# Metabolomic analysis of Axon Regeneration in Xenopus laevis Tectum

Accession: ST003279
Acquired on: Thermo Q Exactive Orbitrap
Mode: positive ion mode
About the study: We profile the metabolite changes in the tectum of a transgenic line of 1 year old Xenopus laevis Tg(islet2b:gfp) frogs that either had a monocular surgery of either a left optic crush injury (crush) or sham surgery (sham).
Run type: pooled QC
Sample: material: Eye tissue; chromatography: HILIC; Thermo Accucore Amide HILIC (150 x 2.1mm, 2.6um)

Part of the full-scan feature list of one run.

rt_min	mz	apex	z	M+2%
0.24	234.1326	3.8e4	-	-
0.24	300.3159	3.5e4	-	-
0.24	103.0866	3.4e4	-	-
0.24	87.7049	3.0e4	-	-
0.25	107.0604	6.1e4	-	-
0.25	403.1916	5.0e4	-	-
0.25	732.5503	4.9e4	-	-
0.25	557.1770	4.0e4	-	-
0.25	306.2625	3.8e4	-	-
0.25	509.2850	3.6e4	-	-
0.25	320.3145	3.1e4	-	-
0.25	178.1584	2.7e4	-	-
0.25	91.8624	2.6e4	-	-
0.27	340.3922	3.6e4	-	-
0.27	195.1485	3.1e4	-	-
0.27	753.5154	3.0e4	-	-
0.29	169.1693	6.2e4	-	-
0.29	91.0543	6.1e4	-	-
0.29	464.2932	5.8e4	-	-
0.29	493.3113	4.4e4	-	-
0.29	259.2814	4.3e4	-	-
0.29	175.1323	3.7e4	-	-
0.29	96.0275	3.5e4	-	-
0.29	236.1119	2.6e4	-	-
0.31	743.4498	3.8e4	-	-
0.31	306.2262	3.6e4	-	-
0.34	105.0445	3.8e4	-	-
0.36	112.0505	4.0e4	-	-
0.38	87.0556	5.0e4	-	-
0.38	268.1744	3.5e4	-	-
0.38	87.7088	3.0e4	-	-
0.41	83.1042	2.7e4	-	-
0.43	98.0714	4.9e4	-	-
0.43	80.0372	4.2e4	-	-
0.43	340.3923	3.9e4	-	-
0.43	106.1112	3.7e4	-	-
0.45	83.0741	5.0e4	-	-
0.46	131.0811	4.5e4	-	-
0.46	109.0760	4.2e4	-	-
0.46	388.3920	3.7e4	-	-
0.46	124.1118	3.6e4	-	-
0.46	117.0908	2.9e4	-	-
0.50	255.1556	4.3e5	1	-
0.50	217.1038	4.1e5	-	-
0.50	282.3144	3.5e5	-	-
0.50	233.2003	3.4e5	-	-
0.50	353.1439	2.6e5	1	-
0.50	263.0878	2.5e5	-	-
0.50	261.1298	2.4e5	-	-
0.50	284.3381	2.3e5	-	-
0.50	312.2155	2.1e5	-	-
0.50	318.2779	1.9e5	-	-
0.50	284.3366	1.9e5	-	-
0.50	305.1557	1.5e5	1	-
0.50	144.1378	1.5e5	-	-
0.50	313.1971	1.5e5	-	-
0.50	337.1449	1.4e5	-	-
0.50	347.1293	1.4e5	-	-
0.50	612.3657	1.2e5	1	-
0.50	284.3405	1.0e5	-	-
0.50	186.1845	9.2e4	-	-
0.50	153.1381	9.0e4	-	-
0.50	272.2936	8.7e4	-	-
0.50	511.0833	7.9e4	-	-
0.50	349.1817	7.6e4	-	-
0.50	315.3074	7.2e4	-	-
0.50	314.3233	7.1e4	-	-
0.50	347.3123	6.8e4	-	-
0.50	300.3077	6.7e4	-	-
0.50	271.1294	6.7e4	-	-
0.50	277.1037	6.7e4	-	-
0.50	91.0543	6.7e4	-	-
0.50	587.2721	6.5e4	-	-
0.50	284.3166	6.4e4	-	-
0.50	508.3194	6.2e4	-	-
0.50	203.9947	6.0e4	-	-
0.50	108.0808	5.9e4	-	-
0.50	329.2348	5.6e4	-	-
0.50	704.5441	5.4e4	-	-
0.50	330.3140	5.3e4	-	-
0.50	473.3646	5.2e4	-	-
0.50	557.1769	5.2e4	-	-
0.50	200.2002	5.1e4	-	-
0.50	300.3159	4.8e4	-	-
0.50	320.3146	4.7e4	-	-
0.50	376.3558	4.5e4	-	-
0.50	326.1566	4.4e4	-	-
0.50	298.3455	4.3e4	-	-
0.50	543.2463	4.2e4	-	-
0.50	272.2764	4.0e4	-	-
0.50	306.2626	3.9e4	-	-
0.50	90.0552	3.9e4	-	-
0.50	310.2574	3.9e4	-	-
0.50	284.1691	3.6e4	-	-
0.50	344.3257	3.4e4	-	-
0.50	165.1115	2.9e4	-	-
0.52	83.0563	1.4e5	-	-
0.52	279.0827	6.6e4	-	-
0.52	409.1817	4.9e4	-	-
0.52	429.3386	4.2e4	-	-
